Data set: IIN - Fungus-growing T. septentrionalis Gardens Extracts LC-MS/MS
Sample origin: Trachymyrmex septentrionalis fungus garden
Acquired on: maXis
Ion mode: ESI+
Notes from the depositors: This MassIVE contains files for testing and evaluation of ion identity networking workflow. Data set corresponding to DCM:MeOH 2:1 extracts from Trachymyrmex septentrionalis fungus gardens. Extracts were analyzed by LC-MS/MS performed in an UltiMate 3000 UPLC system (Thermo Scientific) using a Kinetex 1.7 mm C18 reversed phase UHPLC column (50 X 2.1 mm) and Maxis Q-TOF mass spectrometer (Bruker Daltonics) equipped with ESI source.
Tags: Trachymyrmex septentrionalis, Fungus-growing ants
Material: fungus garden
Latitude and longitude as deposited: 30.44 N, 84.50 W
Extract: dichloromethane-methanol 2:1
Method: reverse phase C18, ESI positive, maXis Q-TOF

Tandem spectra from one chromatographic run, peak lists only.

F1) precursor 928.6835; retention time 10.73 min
"224.092","19"
"380.154","19"
"477.325","23"
"495.323","20"
"645.360","16"
"649.194","19"
"687.501","17"
"816.574","16"
"925.487","18"
"925.554","16"
"926.307","16"
"926.534","17"
"926.678","32"
"928.683","100"

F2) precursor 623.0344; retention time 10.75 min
"97.090","15"
"311.947","16"
"331.953","18"
"333.966","16"
"373.954","15"
"393.971","29"
"413.975","27"
"455.990","20"
"475.989","38"
"476.021","19"
"477.980","51"
"539.995","100"
"541.007","26"
"558.021","54"

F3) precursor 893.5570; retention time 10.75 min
"119.952","8"
"236.992","11"
"539.239","100"
"539.295","11"
"540.156","9"
"540.244","49"
"615.263","21"
"616.263","20"
"646.579","10"
"655.509","10"
"725.582","10"
"756.020","10"
"890.672","11"
"893.552","45"

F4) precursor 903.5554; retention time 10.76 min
"460.221","17"
"520.243","52"
"521.247","26"
"547.272","20"
"548.273","20"
"549.294","18"
"575.264","24"
"593.258","23"
"606.285","37"
"608.286","16"
"833.603","15"
"885.548","18"
"886.567","20"
"903.567","100"

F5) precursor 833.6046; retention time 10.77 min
"149.042","11"
"221.078","16"
"223.063","11"
"239.091","24"
"241.089","13"
"299.062","27"
"341.020","16"
"355.068","69"
"359.028","12"
"415.036","18"
"429.085","10"
"773.585","10"
"831.574","27"
"833.611","100"

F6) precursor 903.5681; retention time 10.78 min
"341.016","13"
"487.213","22"
"515.241","17"
"519.232","29"
"520.244","86"
"521.256","41"
"548.286","27"
"594.277","14"
"606.276","61"
"607.273","40"
"885.562","17"
"886.576","15"
"887.564","15"
"903.559","100"

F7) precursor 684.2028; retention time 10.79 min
"149.043","35"
"207.033","26"
"221.083","58"
"239.096","31"
"281.049","45"
"285.010","37"
"299.062","45"
"341.018","100"
"355.070","93"
"359.032","93"
"360.027","48"
"361.028","26"
"429.082","89"
"430.091","50"

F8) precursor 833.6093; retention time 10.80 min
"221.081","16"
"239.096","8"
"249.071","10"
"267.085","10"
"281.049","15"
"285.096","28"
"299.065","14"
"343.010","8"
"355.070","27"
"358.069","7"
"360.014","8"
"430.086","7"
"831.593","20"
"833.611","100"

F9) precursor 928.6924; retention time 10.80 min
"323.120","12"
"335.144","13"
"362.152","21"
"527.205","13"
"541.222","13"
"579.489","13"
"628.279","18"
"690.640","12"
"756.553","12"
"868.668","15"
"925.541","14"
"926.546","18"
"926.676","22"
"928.696","100"

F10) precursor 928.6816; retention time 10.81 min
"172.996","72"
"177.088","68"
"207.141","52"
"362.160","100"
"388.026","47"
"400.248","49"
"517.867","48"
"613.436","53"
"627.252","76"
"627.319","68"
"629.249","48"
"816.555","57"
"925.539","85"
"926.665","96"

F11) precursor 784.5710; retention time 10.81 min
"158.956","11"
"197.056","14"
"203.118","13"
"205.047","13"
"339.208","17"
"361.266","13"
"459.052","14"
"516.363","13"
"696.010","12"
"712.997","13"
"715.584","16"
"720.664","13"
"782.199","15"
"784.561","100"

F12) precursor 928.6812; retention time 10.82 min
"176.073","10"
"360.137","9"
"570.223","10"
"629.255","9"
"653.184","8"
"654.550","12"
"756.531","12"
"814.548","8"
"816.552","8"
"867.647","9"
"868.640","14"
"926.557","21"
"926.665","22"
"928.682","100"

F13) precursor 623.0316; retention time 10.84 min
"287.940","8"
"291.936","9"
"329.963","8"
"331.948","15"
"393.969","12"
"413.982","21"
"415.970","12"
"455.985","14"
"475.997","17"
"477.986","36"
"540.005","87"
"541.027","15"
"558.016","19"
"623.031","100"

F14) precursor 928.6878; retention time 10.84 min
"216.928","7"
"249.149","11"
"250.976","8"
"251.001","11"
"267.053","8"
"272.156","8"
"683.374","8"
"868.664","19"
"869.655","12"
"925.704","8"
"925.870","8"
"926.544","24"
"926.690","22"
"928.685","100"

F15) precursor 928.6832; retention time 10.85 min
"237.039","15"
"261.087","11"
"552.292","11"
"584.253","11"
"599.252","12"
"601.944","12"
"773.669","12"
"838.002","13"
"868.658","28"
"869.655","14"
"925.786","11"
"926.658","25"
"926.728","12"
"928.674","100"

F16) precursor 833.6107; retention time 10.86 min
"162.997","10"
"173.080","10"
"221.082","15"
"239.100","12"
"249.075","19"
"265.075","21"
"267.068","12"
"303.012","11"
"355.070","21"
"357.072","15"
"377.172","10"
"489.059","12"
"831.600","41"
"833.616","100"

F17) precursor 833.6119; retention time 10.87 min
"221.083","13"
"249.075","13"
"265.079","14"
"267.083","52"
"285.104","12"
"355.062","13"
"356.075","22"
"430.091","17"
"719.462","18"
"721.476","13"
"722.492","12"
"773.609","18"
"831.591","74"
"833.612","100"

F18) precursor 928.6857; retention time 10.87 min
"158.960","9"
"253.180","10"
"323.105","20"
"527.188","10"
"647.234","9"
"683.276","24"
"684.280","10"
"686.286","13"
"761.621","8"
"868.671","10"
"925.545","13"
"926.529","10"
"926.672","12"
"928.678","100"

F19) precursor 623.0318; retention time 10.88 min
"103.008","13"
"186.962","19"
"287.939","14"
"393.968","19"
"395.979","20"
"414.970","18"
"455.981","26"
"475.990","22"
"477.995","23"
"516.710","17"
"540.001","63"
"540.997","27"
"558.008","26"
"623.026","100"

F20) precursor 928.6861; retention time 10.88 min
"216.923","13"
"318.156","13"
"529.248","12"
"598.274","15"
"658.278","13"
"683.247","29"
"683.284","25"
"858.433","11"
"869.665","16"
"907.530","12"
"908.519","11"
"925.527","16"
"926.644","28"
"928.682","100"

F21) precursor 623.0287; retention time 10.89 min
"331.950","17"
"351.956","31"
"353.956","19"
"393.970","20"
"413.975","23"
"455.983","16"
"475.987","21"
"477.988","33"
"539.845","17"
"540.002","100"
"541.011","20"
"557.954","22"
"558.006","65"
"623.030","65"

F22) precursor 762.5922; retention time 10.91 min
"432.288","18"
"520.995","21"
"530.850","23"
"538.335","36"
"560.412","18"
"569.452","17"
"604.477","27"
"606.456","29"
"650.452","30"
"651.465","30"
"691.646","17"
"759.570","23"
"760.567","26"
"762.588","100"

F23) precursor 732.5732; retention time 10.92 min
"97.058","12"
"393.081","13"
"460.252","12"
"487.217","13"
"664.585","100"
"664.730","12"
"665.541","22"
"665.584","32"
"666.512","11"
"666.588","16"
"686.562","11"
"689.448","11"
"705.636","10"
"706.480","21"

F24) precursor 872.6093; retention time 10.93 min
"217.107","10"
"309.324","10"
"326.879","12"
"414.995","10"
"450.947","14"
"486.986","11"
"487.328","9"
"493.031","11"
"504.274","10"
"594.283","10"
"656.946","9"
"701.487","9"
"830.943","11"
"872.609","100"

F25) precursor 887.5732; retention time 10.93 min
"257.952","7"
"264.887","9"
"444.279","7"
"503.254","6"
"515.246","6"
"540.939","6"
"592.266","6"
"593.269","7"
"681.266","6"
"720.580","7"
"777.518","7"
"832.028","6"
"885.591","9"
"887.565","100"

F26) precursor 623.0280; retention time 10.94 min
"229.923","10"
"292.927","11"
"331.954","12"
"371.966","9"
"393.970","16"
"416.961","10"
"455.980","18"
"475.995","24"
"477.991","39"
"478.999","10"
"540.010","100"
"541.004","18"
"558.007","20"
"623.031","83"

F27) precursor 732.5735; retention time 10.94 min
"196.019","8"
"204.980","8"
"208.983","12"
"292.306","10"
"348.250","10"
"600.406","14"
"625.472","9"
"664.584","100"
"665.588","52"
"666.591","19"
"687.487","9"
"706.150","14"
"712.617","11"
"729.557","13"

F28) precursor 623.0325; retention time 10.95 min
"226.970","11"
"269.945","13"
"290.924","11"
"291.940","12"
"292.918","13"
"351.962","28"
"393.973","37"
"413.973","11"
"415.972","31"
"476.000","27"
"477.979","37"
"540.003","66"
"558.014","29"
"623.033","100"

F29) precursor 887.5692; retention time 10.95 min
"119.054","4"
"320.235","4"
"515.254","4"
"533.246","4"
"539.366","4"
"565.278","4"
"569.278","4"
"609.191","5"
"720.573","5"
"815.891","5"
"822.684","5"
"827.552","6"
"885.630","4"
"887.573","100"

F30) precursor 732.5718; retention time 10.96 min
"158.986","20"
"245.161","15"
"319.268","12"
"367.994","11"
"451.716","15"
"462.988","12"
"566.488","15"
"609.999","16"
"624.997","12"
"664.518","17"
"664.598","100"
"665.589","72"
"691.385","16"
"711.493","16"
